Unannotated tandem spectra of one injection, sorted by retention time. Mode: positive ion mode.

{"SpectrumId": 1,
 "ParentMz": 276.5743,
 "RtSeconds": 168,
 "peaks": [[98.9756, 11], [114.0670, 7], [118.0457, 6], [119.0468, 10], [143.0014, 26], [147.0440, 26], [157.0417, 12], [161.0134, 20], [175.0405, 57], [177.0120, 7], [179.0218, 11], [185.0121, 13], [203.0234, 33], [204.0384, 7], [207.0104, 7], [207.0667, 100], [208.0720, 7], [216.9494, 8], [221.0334, 11], [222.0537, 27], [223.0318, 9], [225.0210, 8], [231.0547, 11], [236.9507, 8], [242.0636, 7], [252.9732, 11], [256.0621, 83], [265.0698, 36]]}

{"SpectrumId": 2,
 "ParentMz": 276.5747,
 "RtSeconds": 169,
 "peaks": [[119.0501, 30], [130.0625, 22], [145.0242, 16], [147.0436, 30], [150.9690, 18], [161.0130, 20], [175.0373, 39], [176.0370, 17], [179.0223, 25], [180.0251, 18], [195.0208, 20], [201.0459, 18], [203.0250, 35], [207.0271, 26], [207.0460, 27], [207.0700, 100], [213.0485, 18], [216.9683, 17], [221.9369, 16], [221.9690, 18], [222.0474, 39], [234.9557, 27], [241.8994, 18], [252.9657, 39], [256.0606, 37], [259.0949, 24], [260.0963, 16], [264.1202, 20]]}

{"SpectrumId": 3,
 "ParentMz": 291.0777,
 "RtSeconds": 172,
 "peaks": [[139.9767, 8], [140.0030, 18], [158.0150, 17], [167.9928, 9], [172.0288, 9], [176.0290, 29], [186.0057, 21], [191.0934, 10], [201.0514, 15], [204.0205, 57], [213.0556, 8], [221.1774, 8], [222.0297, 100], [223.0312, 12], [229.0890, 16], [237.0885, 9], [240.0370, 34], [250.0639, 13], [251.0699, 16], [260.2861, 8], [264.0721, 9], [265.0602, 9], [266.0961, 8], [269.0623, 8], [275.0709, 11], [276.0699, 8], [282.0898, 9], [289.1437, 9]]}

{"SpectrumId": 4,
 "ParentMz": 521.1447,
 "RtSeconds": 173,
 "peaks": [[119.0486, 12], [137.0609, 25], [147.0450, 17], [152.0345, 14], [170.0425, 12], [175.0404, 34], [177.0556, 5], [201.0553, 32], [206.0700, 6], [207.0654, 100], [208.0673, 15], [213.0564, 7], [234.0689, 8], [251.0692, 7], [262.0654, 16], [265.0852, 6], [277.0853, 16], [278.0917, 6], [290.0584, 8], [305.0813, 36], [306.0896, 8], [325.1099, 13], [337.1099, 64], [338.1103, 14], [355.1204, 14], [395.1090, 8], [429.0833, 8], [496.1258, 6]]}

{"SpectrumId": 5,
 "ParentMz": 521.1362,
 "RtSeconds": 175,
 "peaks": [[131.0512, 7], [137.0611, 8], [175.0398, 28], [177.0564, 12], [181.0488, 35], [182.0544, 7], [186.0287, 7], [201.0573, 17], [207.0674, 100], [208.0658, 7], [229.0461, 7], [260.0408, 8], [262.0677, 9], [285.0755, 7], [290.0594, 12], [299.0439, 7], [326.1178, 8], [337.1125, 13], [343.0949, 12], [345.0178, 8], [355.1257, 11], [408.0857, 8], [427.1794, 10], [476.9716, 8], [498.4913, 15], [498.9921, 14], [507.5018, 8], [517.5259, 7]]}

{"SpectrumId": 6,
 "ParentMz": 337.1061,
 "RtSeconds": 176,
 "peaks": [[109.0300, 4], [137.0638, 10], [146.0246, 7], [147.0439, 5], [154.0856, 4], [163.0753, 4], [177.0556, 13], [187.9733, 4], [189.0681, 6], [207.0402, 5], [210.9952, 10], [211.0709, 4], [221.1856, 5], [238.1161, 4], [246.0459, 5], [253.2006, 5], [292.9476, 6], [294.9212, 6], [297.1183, 5], [299.0997, 7], [305.0791, 7], [306.1060, 7], [309.7558, 6], [312.9585, 4], [314.7667, 7], [320.1439, 11], [335.2379, 8], [337.1071, 100]]}

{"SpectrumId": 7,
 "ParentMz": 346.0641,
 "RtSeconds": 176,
 "peaks": [[81.0334, 9], [99.0324, 10], [101.0806, 12], [127.0377, 10], [134.9952, 9], [151.0416, 13], [164.0703, 9], [181.0502, 12], [182.0568, 23], [195.0166, 16], [207.0677, 19], [207.1007, 16], [210.0247, 13], [219.0280, 19], [237.0324, 12], [243.1691, 12], [283.0474, 13], [302.0465, 11], [321.0610, 11], [321.1060, 13], [324.0714, 13], [325.0709, 28], [327.1641, 14], [329.0487, 16], [332.0563, 26], [333.0904, 10], [334.0769, 26], [346.0672, 100]]}

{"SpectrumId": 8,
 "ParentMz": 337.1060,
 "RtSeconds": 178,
 "peaks": [[145.0247, 5], [171.0940, 5], [176.0472, 7], [187.0749, 6], [195.0571, 6], [202.0784, 5], [204.1107, 5], [207.0637, 10], [208.9981, 4], [211.0768, 5], [213.0598, 5], [216.9874, 8], [235.0871, 9], [260.9971, 5], [272.0254, 8], [273.0937, 6], [277.1062, 9], [281.0744, 5], [294.0767, 6], [294.9173, 15], [296.0858, 11], [300.1156, 5], [305.0815, 6], [315.1023, 14], [319.0125, 5], [335.0577, 6], [335.1731, 5], [337.1060, 100]]}

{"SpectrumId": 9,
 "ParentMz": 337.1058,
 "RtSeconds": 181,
 "peaks": [[133.0253, 9], [162.0665, 10], [163.0600, 8], [165.0706, 8], [184.0596, 8], [193.0551, 8], [195.0110, 8], [200.0442, 9], [207.0624, 18], [213.0586, 10], [219.0199, 8], [228.1087, 9], [234.0669, 7], [241.0556, 8], [243.7417, 7], [262.0504, 9], [265.0866, 13], [266.0547, 8], [274.0524, 9], [277.1478, 7], [294.9173, 10], [305.0746, 10], [306.0887, 11], [312.0684, 8], [315.0734, 7], [317.0942, 9], [326.0886, 7], [337.1035, 100]]}

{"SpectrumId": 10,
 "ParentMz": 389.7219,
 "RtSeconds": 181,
 "peaks": [[82.0403, 11], [114.1034, 8], [170.0694, 18], [174.9662, 8], [175.0365, 13], [181.0847, 13], [207.0191, 9], [207.0662, 32], [219.0166, 14], [239.1880, 8], [246.1023, 8], [249.0739, 8], [265.0745, 8], [271.0583, 9], [285.1073, 9], [287.0475, 9], [303.0916, 11], [305.1624, 9], [308.1086, 9], [313.1802, 9], [337.0985, 8], [341.2094, 8], [349.1355, 12], [354.0141, 11], [354.2077, 8], [354.7060, 9], [373.1268, 9], [389.7211, 100]]}

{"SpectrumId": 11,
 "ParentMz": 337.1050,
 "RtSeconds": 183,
 "peaks": [[137.0568, 9], [140.0720, 4], [154.0957, 4], [175.0406, 5], [176.0658, 4], [176.9874, 4], [182.9677, 5], [206.0842, 4], [207.0708, 7], [208.0716, 6], [217.0551, 4], [218.0851, 4], [222.0327, 9], [237.0069, 6], [237.0543, 7], [237.0772, 4], [241.0891, 6], [276.0656, 6], [277.0611, 4], [306.0820, 9], [308.9551, 5], [309.0930, 5], [313.9312, 6], [316.8754, 6], [325.0150, 6], [327.1591, 4], [334.1421, 6], [337.1053, 100]]}

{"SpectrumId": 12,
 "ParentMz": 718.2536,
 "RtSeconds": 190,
 "peaks": [[131.0500, 4], [137.0607, 12], [149.0624, 7], [151.0392, 17], [152.0432, 3], [161.0626, 4], [163.0765, 4], [167.0738, 4], [177.0540, 8], [181.0496, 15], [191.0708, 37], [192.0748, 10], [195.0622, 4], [207.0681, 6], [209.0810, 100], [210.0828, 12], [223.0439, 7], [231.0652, 3], [263.0911, 10], [327.1178, 3], [355.1176, 6], [357.1346, 6], [387.1445, 72], [388.1510, 9], [417.1544, 12], [418.1542, 4], [487.1801, 3], [718.2566, 4]]}

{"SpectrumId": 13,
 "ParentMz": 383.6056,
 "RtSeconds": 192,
 "peaks": [[121.9913, 36], [137.0610, 29], [138.0638, 29], [140.0025, 43], [147.0463, 70], [153.0567, 41], [158.0144, 38], [159.0068, 19], [175.0426, 25], [177.0494, 32], [179.0693, 27], [186.0099, 25], [201.0518, 38], [204.0195, 69], [207.0306, 20], [221.0451, 26], [222.0295, 100], [278.0583, 28], [321.0619, 23], [335.0654, 26], [336.0687, 30], [348.0759, 31], [351.1274, 21], [353.1088, 29], [354.0764, 27], [365.0858, 77], [366.1129, 92], [367.1211, 35]]}

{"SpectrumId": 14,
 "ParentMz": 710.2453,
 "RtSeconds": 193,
 "peaks": [[137.0577, 40], [153.0570, 99], [167.0707, 30], [175.0366, 21], [177.0559, 90], [201.0566, 40], [207.0595, 33], [229.0840, 33], [247.0768, 27], [251.0702, 29], [265.0889, 29], [271.3190, 22], [293.0852, 42], [305.0832, 44], [321.0769, 24], [324.0950, 24], [325.1057, 44], [337.0646, 30], [353.1039, 23], [355.1172, 24], [371.1349, 27], [468.1282, 48], [500.1584, 75], [501.1537, 31], [512.1541, 31], [516.1276, 42], [517.1266, 40], [530.1642, 100]]}

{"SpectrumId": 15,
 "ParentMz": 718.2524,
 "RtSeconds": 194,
 "peaks": [[131.0452, 8], [137.0595, 25], [145.0295, 10], [151.0388, 45], [163.0791, 9], [177.0545, 38], [180.9719, 10], [181.0522, 31], [181.0871, 9], [182.0536, 8], [191.0720, 50], [192.0724, 9], [207.0653, 26], [209.0812, 78], [210.0794, 12], [223.0404, 7], [307.1004, 9], [325.1060, 11], [326.1097, 10], [355.1219, 23], [357.1361, 7], [359.1498, 8], [387.1486, 100], [388.1562, 10], [417.1555, 19], [487.1789, 10], [517.1774, 8], [539.1371, 8]]}

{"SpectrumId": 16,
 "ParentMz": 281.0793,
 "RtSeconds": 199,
 "peaks": [[99.0670, 11], [134.9607, 13], [139.0148, 10], [191.0215, 7], [224.0552, 10], [226.0683, 8], [229.0830, 5], [233.0576, 16], [234.9267, 12], [252.9097, 7], [254.0488, 8], [254.1059, 11], [258.0523, 13], [263.0013, 14], [264.1009, 9], [265.2591, 8], [268.1156, 13], [270.0922, 15], [279.1743, 11], [281.0764, 100]]}

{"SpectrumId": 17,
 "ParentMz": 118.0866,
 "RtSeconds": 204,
 "peaks": [[117.9545, 11], [118.0416, 8], [118.0851, 100], [118.1301, 10]]}

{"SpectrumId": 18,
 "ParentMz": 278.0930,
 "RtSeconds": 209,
 "peaks": [[93.0699, 20], [98.9759, 15], [105.0310, 17], [105.0531, 12], [144.9805, 12], [152.9897, 11], [163.0419, 11], [172.0673, 12], [173.0987, 18], [177.0047, 17], [187.0938, 13], [192.0716, 12], [199.9543, 12], [202.0701, 12], [203.0223, 16], [205.0656, 18], [207.0592, 12], [213.9254, 27], [215.2554, 14], [220.9707, 12], [221.0293, 31], [226.0693, 29], [229.0514, 30], [233.0768, 14], [235.0745, 48], [244.0786, 15], [258.9713, 12], [259.0998, 100]]}

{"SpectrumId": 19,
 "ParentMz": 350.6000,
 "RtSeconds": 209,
 "peaks": [[137.0629, 9], [158.9961, 10], [161.0119, 5], [177.0080, 5], [179.0252, 5], [185.0137, 5], [200.0485, 7], [203.0248, 12], [221.0387, 7], [258.0705, 5], [263.0568, 16], [265.0830, 5], [272.0613, 14], [279.0770, 6], [281.0696, 37], [292.0808, 6], [297.1079, 5], [305.0811, 12], [307.0945, 18], [315.0822, 100], [316.0903, 10], [321.0876, 8], [324.0892, 10], [325.1066, 20], [326.1090, 14], [330.0795, 8], [337.1069, 7], [341.0894, 6]]}

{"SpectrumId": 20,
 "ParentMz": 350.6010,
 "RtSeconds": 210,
 "peaks": [[124.9894, 5], [143.0042, 5], [177.0076, 4], [201.0557, 4], [203.0239, 9], [239.0448, 3], [263.0549, 14], [265.0870, 4], [272.0618, 16], [273.0748, 4], [281.0685, 25], [287.0766, 4], [290.0667, 8], [292.0739, 5], [293.0844, 5], [296.0779, 4], [305.0849, 4], [307.0952, 6], [315.0826, 100], [316.0887, 5], [321.0832, 3], [324.0853, 9], [325.1059, 26], [337.1081, 6], [338.1145, 6]]}

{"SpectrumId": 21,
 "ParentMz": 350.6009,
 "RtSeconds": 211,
 "peaks": [[116.9817, 11], [124.9958, 11], [128.9855, 11], [143.0020, 18], [145.1016, 9], [158.9991, 13], [161.0113, 9], [174.9294, 10], [177.0090, 18], [179.0293, 9], [196.0248, 9], [203.0235, 33], [205.0680, 9], [249.1285, 9], [257.0815, 9], [263.0669, 21], [272.0624, 19], [281.0629, 15], [299.0548, 14], [315.0793, 100], [323.0728, 9], [324.0841, 19], [325.1075, 32], [326.1122, 12], [330.0863, 16], [339.1075, 9], [341.0921, 10], [343.1210, 10]]}

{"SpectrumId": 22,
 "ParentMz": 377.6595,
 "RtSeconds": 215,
 "peaks": [[182.0213, 1], [220.0821, 2], [226.0855, 2], [304.0932, 1], [311.1310, 1], [312.1387, 2], [319.1385, 1], [333.6564, 1], [339.1414, 2], [340.0852, 1], [340.6577, 2], [346.1468, 2], [348.1427, 2], [348.6533, 3], [353.6505, 7], [354.1535, 2], [354.6559, 5], [355.1584, 4], [356.6573, 2], [360.1516, 3], [362.6544, 7], [363.1580, 3], [363.6550, 2], [368.6523, 12], [369.1522, 3], [369.6534, 2], [370.6620, 1], [377.6596, 100]]}

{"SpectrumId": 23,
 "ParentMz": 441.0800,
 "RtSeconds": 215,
 "peaks": [[137.0616, 10], [171.1456, 7], [211.0324, 12], [211.0799, 8], [219.0874, 7], [221.0649, 10], [221.0887, 10], [260.0460, 9], [269.0306, 7], [277.0710, 8], [278.0225, 7], [288.0523, 8], [301.0604, 10], [306.1350, 9], [330.3815, 9], [332.0486, 9], [335.0839, 9], [338.8620, 7], [349.0747, 10], [373.1102, 8], [380.9798, 9], [384.0935, 8], [393.1159, 11], [400.0992, 8], [403.1461, 9], [423.0660, 8], [433.3941, 10], [441.0834, 100]]}

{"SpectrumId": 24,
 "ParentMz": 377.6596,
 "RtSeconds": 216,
 "peaks": [[167.0708, 2], [184.0715, 3], [202.8048, 2], [240.1078, 2], [249.0580, 2], [253.0863, 2], [254.0796, 2], [276.1270, 2], [292.0721, 3], [302.1154, 2], [305.1295, 2], [319.1371, 2], [320.1418, 2], [321.1537, 2], [326.1406, 2], [334.9988, 2], [339.6508, 3], [345.1578, 2], [353.6528, 6], [354.1522, 3], [354.6542, 16], [354.6898, 2], [355.1631, 4], [355.6610, 3], [360.1536, 2], [362.6600, 5], [368.6549, 11], [377.6612, 100]]}

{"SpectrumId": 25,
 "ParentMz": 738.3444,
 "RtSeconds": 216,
 "peaks": [[162.0674, 4], [175.0393, 5], [177.0574, 5], [207.0641, 11], [291.0146, 4], [309.1182, 4], [355.1290, 5], [363.1527, 6], [376.6686, 7], [377.6621, 6], [481.2254, 4], [623.3149, 4], [678.3198, 4], [692.3488, 14], [693.3418, 6], [708.3063, 3], [710.3322, 4], [710.3685, 4], [720.3324, 7], [721.3420, 5], [734.7805, 3], [734.8578, 6], [735.3387, 12], [735.8379, 10], [736.1329, 4], [736.2681, 7], [736.3644, 66], [738.3422, 100]]}

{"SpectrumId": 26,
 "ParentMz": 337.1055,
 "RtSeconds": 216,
 "peaks": [[149.0609, 6], [156.0895, 7], [159.0307, 6], [205.0607, 5], [218.8596, 8], [225.0082, 8], [229.1394, 8], [261.0550, 5], [262.0539, 9], [272.1090, 9], [273.0630, 8], [283.0895, 5], [299.0479, 6], [305.0799, 8], [305.1134, 6], [311.0865, 7], [314.3087, 8], [314.9182, 7], [315.0568, 8], [317.0845, 7], [318.1698, 7], [318.9291, 8], [319.2243, 6], [321.0966, 5], [323.1105, 5], [326.0930, 11], [333.2814, 7], [337.1046, 100]]}

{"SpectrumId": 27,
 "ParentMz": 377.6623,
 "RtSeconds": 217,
 "peaks": [[99.9841, 13], [144.1058, 16], [147.0444, 14], [158.9979, 12], [168.0434, 20], [204.0739, 13], [225.8183, 17], [229.0836, 13], [229.1056, 17], [236.8707, 14], [248.9898, 16], [264.0747, 13], [265.0895, 14], [267.0714, 19], [290.3395, 19], [299.2278, 18], [300.0820, 13], [304.0576, 15], [323.1508, 26], [325.1032, 19], [327.0774, 13], [329.0800, 13], [335.0091, 13], [339.1400, 13], [350.6580, 27], [360.1549, 27], [369.6728, 20], [377.6629, 100]]}

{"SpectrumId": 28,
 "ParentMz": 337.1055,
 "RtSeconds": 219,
 "peaks": [[121.0982, 5], [127.0394, 5], [129.0703, 5], [178.0732, 12], [207.0590, 9], [209.0148, 5], [238.0438, 6], [246.0381, 5], [246.0598, 5], [263.0632, 5], [267.0148, 6], [269.9194, 6], [272.1562, 5], [287.1298, 6], [288.0648, 8], [289.0782, 6], [290.8659, 5], [293.0213, 6], [294.8998, 4], [294.9267, 12], [304.0829, 5], [305.0913, 9], [313.0882, 7], [315.1151, 6], [320.0411, 5], [321.8829, 4], [326.1169, 8], [337.1062, 100]]}

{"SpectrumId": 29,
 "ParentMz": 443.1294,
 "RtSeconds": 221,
 "peaks": [[138.0598, 23], [150.0684, 20], [161.0617, 23], [165.0543, 28], [167.0724, 32], [226.0173, 19], [256.0251, 21], [280.0697, 31], [281.0482, 20], [309.0618, 30], [310.0784, 19], [331.2982, 21], [335.0932, 19], [336.1021, 19], [338.0933, 34], [352.0958, 18], [353.3291, 20], [354.1118, 20], [361.0677, 23], [361.0910, 20], [362.1006, 100], [367.1036, 59], [371.1133, 26], [382.0976, 26], [383.1187, 20], [391.1090, 55], [434.1298, 39], [441.0865, 51]]}

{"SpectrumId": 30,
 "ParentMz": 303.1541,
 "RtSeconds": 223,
 "peaks": [[137.0595, 6], [142.9829, 9], [149.0453, 10], [158.9973, 7], [159.0641, 7], [172.0710, 6], [175.0660, 7], [186.1898, 6], [187.0420, 9], [190.9992, 10], [193.0449, 6], [207.0706, 10], [213.0694, 8], [219.1073, 7], [222.1213, 10], [228.0350, 6], [232.0708, 13], [234.9715, 7], [242.1220, 6], [244.0574, 7], [259.0980, 27], [274.0613, 8], [274.9389, 7], [289.1676, 9], [290.0869, 9], [294.1471, 20], [295.0523, 7], [303.1531, 100]]}

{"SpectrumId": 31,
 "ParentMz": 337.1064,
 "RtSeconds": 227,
 "peaks": [[81.0686, 6], [105.0303, 6], [113.0530, 8], [149.0920, 4], [154.1192, 5], [158.9977, 4], [168.1096, 6], [225.0669, 6], [229.0782, 4], [231.0492, 5], [233.0794, 5], [236.1140, 4], [250.8677, 4], [264.0288, 5], [273.0598, 4], [276.9184, 9], [294.9206, 9], [295.0120, 4], [305.0871, 9], [306.0824, 5], [312.9315, 4], [313.0937, 9], [314.1253, 6], [317.8983, 4], [319.0983, 6], [324.0514, 5], [327.1211, 5], [337.1045, 100]]}

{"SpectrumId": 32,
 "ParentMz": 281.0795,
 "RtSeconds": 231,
 "peaks": [[205.0492, 7], [236.0451, 8], [237.9882, 10], [242.0792, 5], [277.0506, 12], [281.0822, 100]]}

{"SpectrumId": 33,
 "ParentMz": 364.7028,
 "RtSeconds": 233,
 "peaks": [[86.0965, 100], [87.0981, 10], [91.0540, 6], [136.0520, 5], [136.0751, 10], [138.1328, 6], [157.0926, 6], [167.0777, 11], [167.1186, 5], [185.0925, 20], [201.0045, 6], [206.0255, 7], [211.0808, 9], [224.0988, 6], [238.1191, 7], [242.1049, 6], [251.0079, 7], [269.0488, 6], [274.0648, 5], [282.1335, 10], [309.1538, 6], [316.1404, 7], [318.1284, 6], [332.1821, 9], [339.1628, 7], [357.6679, 10], [363.1393, 7], [364.7053, 10]]}

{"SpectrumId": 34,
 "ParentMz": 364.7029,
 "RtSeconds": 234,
 "peaks": [[86.0962, 100], [87.0996, 11], [130.0324, 9], [135.9454, 7], [136.0738, 10], [157.0950, 14], [162.0852, 7], [165.0845, 8], [181.0579, 8], [184.9827, 7], [195.1163, 8], [212.2506, 7], [214.1179, 8], [224.0988, 8], [232.1066, 9], [242.0255, 10], [242.1134, 9], [242.2733, 10], [273.1471, 8], [277.1555, 7], [316.6846, 12], [324.0065, 8], [332.1733, 10], [337.1551, 8], [339.1641, 18], [356.2102, 8], [359.1639, 7], [363.1485, 14]]}

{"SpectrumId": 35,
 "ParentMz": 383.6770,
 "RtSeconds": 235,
 "peaks": [[130.0637, 1], [133.0665, 1], [177.1061, 1], [228.0854, 1], [237.0998, 1], [239.1069, 1], [259.1279, 1], [270.9772, 1], [282.1464, 1], [304.1323, 1], [313.1397, 1], [326.1223, 1], [326.1687, 1], [341.1658, 1], [354.6707, 2], [360.6757, 1], [361.1509, 1], [361.1755, 1], [364.1321, 1], [368.6721, 4], [369.1778, 2], [369.6766, 2], [371.1720, 1], [372.1537, 1], [374.6742, 12], [375.1757, 3], [376.6822, 3], [383.6780, 100]]}

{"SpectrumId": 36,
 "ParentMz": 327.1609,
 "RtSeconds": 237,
 "peaks": [[133.0296, 23], [173.1559, 21], [191.1684, 29], [197.0968, 21], [211.0437, 21], [211.0816, 27], [213.0627, 22], [221.0824, 23], [227.1265, 28], [232.0603, 22], [239.0717, 40], [243.0734, 22], [243.1010, 24], [250.0649, 37], [253.0818, 51], [254.1051, 29], [255.0557, 26], [259.0934, 31], [269.0295, 22], [271.0981, 68], [272.1077, 28], [281.1170, 23], [285.1100, 100], [290.0877, 50], [297.1139, 77], [298.0921, 45], [306.1103, 37], [325.2424, 22]]}

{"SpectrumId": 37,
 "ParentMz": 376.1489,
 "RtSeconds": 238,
 "peaks": [[113.0013, 2], [119.0424, 2], [130.0655, 11], [146.9962, 3], [160.0191, 4], [183.0590, 3], [189.0205, 3], [199.0725, 3], [208.0660, 2], [259.0479, 3], [266.0619, 3], [269.1014, 2], [276.1143, 2], [292.0988, 2], [297.1370, 3], [313.0544, 5], [314.1207, 2], [315.1414, 3], [320.0974, 2], [320.1189, 3], [323.8540, 4], [325.1105, 5], [337.0720, 2], [338.1008, 2], [353.1382, 4], [369.7314, 4], [370.0857, 5], [376.1475, 100]]}

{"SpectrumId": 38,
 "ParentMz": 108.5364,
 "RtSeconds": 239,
 "peaks": [[87.0036, 100], [95.0127, 70], [96.0040, 97]]}

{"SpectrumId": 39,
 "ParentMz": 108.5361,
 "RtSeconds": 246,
 "peaks": [[86.0056, 9], [87.0046, 26], [89.5098, 17], [95.3348, 4], [96.0107, 19], [97.5117, 11], [98.5125, 100], [100.3057, 11], [100.4298, 4]]}

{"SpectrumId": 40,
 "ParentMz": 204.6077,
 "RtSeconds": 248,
 "peaks": [[79.0542, 10], [105.0178, 12], [119.0838, 11], [121.1031, 10], [123.1157, 12], [129.0450, 12], [137.0529, 9], [144.0633, 11], [147.0678, 16], [151.0067, 9], [155.0036, 9], [161.0928, 17], [167.0614, 14], [170.0949, 12], [171.0696, 12], [172.0706, 18], [175.0885, 17], [176.0134, 11], [180.1080, 9], [182.0511, 13], [184.0903, 33], [187.8371, 15], [189.0514, 10], [193.0580, 19], [193.0997, 100], [195.0521, 10], [201.0388, 20], [202.1070, 55]]}

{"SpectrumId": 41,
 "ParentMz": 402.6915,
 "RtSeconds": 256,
 "peaks": [[124.1049, 1], [130.0656, 14], [131.0701, 1], [167.0505, 1], [170.0593, 2], [185.0775, 1], [216.0930, 1], [249.1055, 1], [256.0648, 1], [261.1153, 1], [275.1384, 1], [301.1475, 1], [307.1394, 1], [312.1195, 1], [331.1574, 1], [337.1180, 1], [337.1516, 1], [338.1581, 1], [338.6619, 1], [339.1587, 2], [340.1694, 1], [341.1744, 1], [346.1260, 1], [347.0784, 1], [353.1624, 3], [368.1379, 1], [388.6883, 1], [402.6909, 100]]}

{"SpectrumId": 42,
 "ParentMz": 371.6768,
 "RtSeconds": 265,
 "peaks": [[194.0537, 2], [205.1096, 2], [227.0954, 2], [244.9997, 2], [247.1360, 2], [249.1254, 2], [269.1128, 2], [271.1321, 2], [272.1373, 2], [279.1274, 2], [285.1469, 4], [299.1377, 2], [326.1716, 2], [326.6607, 4], [327.1649, 4], [327.6566, 4], [328.1546, 3], [331.2238, 2], [331.6569, 2], [340.6619, 5], [341.1626, 2], [343.9970, 2], [347.0219, 2], [349.6657, 9], [351.1718, 2], [360.0806, 3], [362.6736, 3], [371.6776, 100]]}

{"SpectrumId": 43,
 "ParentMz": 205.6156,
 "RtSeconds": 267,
 "peaks": [[84.9576, 8], [105.0680, 7], [121.0419, 8], [128.0626, 8], [128.9897, 7], [131.0567, 9], [138.9557, 10], [150.0666, 9], [157.0159, 8], [161.0963, 7], [164.1031, 9], [165.0106, 9], [167.0918, 16], [169.0500, 7], [172.0955, 8], [175.0724, 16], [176.0988, 8], [177.0468, 8], [179.0476, 8], [184.9721, 10], [185.1046, 15], [185.1714, 10], [186.0560, 13], [187.0650, 13], [193.0730, 8], [194.1060, 58], [199.0632, 7], [203.1127, 100]]}

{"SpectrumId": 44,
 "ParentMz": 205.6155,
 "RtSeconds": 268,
 "peaks": [[81.0705, 6], [99.0666, 5], [110.9771, 6], [129.0544, 5], [135.0658, 11], [136.9737, 7], [146.9875, 6], [149.0696, 8], [153.0708, 7], [165.0224, 5], [167.1468, 6], [174.0853, 6], [175.0289, 7], [177.0605, 6], [177.0975, 7], [183.1496, 8], [184.0961, 7], [184.9723, 16], [185.1033, 29], [187.0981, 8], [189.0493, 9], [193.0690, 8], [194.1095, 100], [195.1079, 6], [203.0583, 8], [203.1115, 100], [204.0708, 9], [204.1134, 7]]}

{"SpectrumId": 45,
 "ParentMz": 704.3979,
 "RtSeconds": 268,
 "peaks": [[86.0890, 9], [101.8654, 11], [120.0789, 17], [177.0556, 11], [185.0892, 12], [207.0701, 20], [249.1230, 9], [259.0552, 9], [281.2052, 13], [306.1489, 25], [375.2119, 10], [376.1403, 9], [379.1243, 10], [385.2517, 13], [387.2042, 14], [391.0752, 10], [419.2329, 12], [556.2957, 13], [573.2936, 14], [574.3082, 11], [584.8085, 11], [591.3133, 11], [660.3141, 11], [686.3771, 10], [687.3936, 26], [701.2413, 11], [701.7365, 10], [704.3904, 100]]}

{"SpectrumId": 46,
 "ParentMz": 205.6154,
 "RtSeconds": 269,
 "peaks": [[84.0854, 13], [84.9607, 19], [108.8901, 10], [125.9870, 29], [134.0496, 10], [135.0794, 11], [136.0629, 10], [143.9911, 10], [152.0737, 10], [153.0317, 12], [154.0710, 9], [157.9933, 9], [159.0695, 16], [164.1129, 10], [171.0617, 10], [171.0890, 10], [172.1132, 11], [173.0459, 11], [176.0981, 27], [184.0560, 12], [184.9234, 10], [185.0448, 14], [185.1028, 29], [187.1199, 11], [189.0512, 9], [194.0845, 10], [194.1067, 73], [203.1142, 100]]}

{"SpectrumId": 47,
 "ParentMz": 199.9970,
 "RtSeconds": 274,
 "peaks": [[84.9593, 14], [124.9971, 28], [128.0515, 27], [140.9602, 13], [144.0602, 13], [148.0905, 28], [156.9606, 16], [157.0636, 42], [157.9541, 15], [158.0053, 49], [158.0444, 14], [158.9641, 28], [165.0704, 17], [169.0752, 19], [171.0825, 52], [174.9711, 14], [175.9769, 33], [176.0161, 48], [176.9714, 27], [178.0283, 30], [181.9893, 15], [184.0889, 100], [185.0082, 18], [185.0438, 17], [186.0576, 23], [187.0517, 18], [194.0107, 21], [194.9910, 30]]}

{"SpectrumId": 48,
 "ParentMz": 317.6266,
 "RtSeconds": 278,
 "peaks": [[97.9901, 9], [119.0619, 10], [146.0456, 12], [159.1154, 9], [186.0680, 8], [197.0810, 10], [197.0952, 10], [200.0582, 9], [207.0692, 10], [213.0865, 9], [215.0868, 8], [216.0921, 11], [216.1142, 15], [221.0979, 19], [229.0993, 25], [234.0947, 13], [238.1052, 24], [239.0914, 19], [240.1049, 10], [243.0964, 31], [247.1120, 10], [252.1035, 21], [253.0933, 23], [273.1110, 10], [274.0956, 14], [283.1041, 100], [285.1026, 10], [295.1118, 16]]}

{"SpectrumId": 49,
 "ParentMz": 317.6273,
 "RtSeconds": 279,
 "peaks": [[89.0240, 25], [149.0626, 13], [155.0558, 23], [164.0612, 13], [195.0738, 11], [203.1044, 10], [204.0872, 10], [213.0808, 18], [216.1134, 18], [218.1229, 12], [220.0919, 26], [226.1985, 10], [229.1019, 34], [232.9401, 13], [233.1143, 10], [234.7968, 11], [238.1109, 46], [243.1046, 23], [252.0625, 17], [252.1036, 28], [254.0977, 15], [266.0910, 11], [267.1117, 10], [274.0919, 30], [283.1050, 100], [284.1137, 21], [288.1150, 11], [295.1166, 40]]}

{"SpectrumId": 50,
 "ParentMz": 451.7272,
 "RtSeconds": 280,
 "peaks": [[209.0946, 1], [215.0731, 1], [226.1094, 2], [248.1072, 1], [252.1110, 1], [310.1508, 1], [314.6679, 2], [325.6602, 1], [336.6632, 2], [345.6681, 2], [352.6817, 1], [353.1804, 2], [353.6611, 2], [360.1221, 1], [363.3695, 1], [377.7185, 1], [379.2220, 2], [381.1939, 2], [381.6889, 2], [384.6839, 1], [388.7026, 2], [402.2121, 2], [415.7155, 2], [437.7339, 3], [438.2272, 2], [438.7266, 1], [442.7209, 1], [451.7279, 100]]}

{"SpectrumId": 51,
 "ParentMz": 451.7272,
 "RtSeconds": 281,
 "peaks": [[157.0045, 1], [244.1026, 1], [296.1345, 1], [310.1507, 2], [311.1400, 1], [315.1052, 1], [330.1584, 1], [345.1880, 1], [345.6654, 1], [346.1758, 1], [353.1750, 2], [361.6564, 1], [380.1939, 1], [388.1483, 1], [388.6974, 1], [394.2009, 1], [402.2080, 1], [402.7074, 1], [407.2120, 1], [407.7577, 1], [416.2117, 1], [437.7267, 3], [438.2451, 1], [438.6904, 1], [438.7339, 1], [439.0813, 1], [442.7295, 1], [451.7275, 100]]}

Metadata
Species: Citrus sinensis
Acquired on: maXis 4G
Preparation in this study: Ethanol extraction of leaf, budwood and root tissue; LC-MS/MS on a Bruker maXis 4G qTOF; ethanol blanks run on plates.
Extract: ethanol
Strain: Hamlin scion
Setting: orchard grove
Material: Budwood
Disease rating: 1
Genotype: rootstock Swingle
Data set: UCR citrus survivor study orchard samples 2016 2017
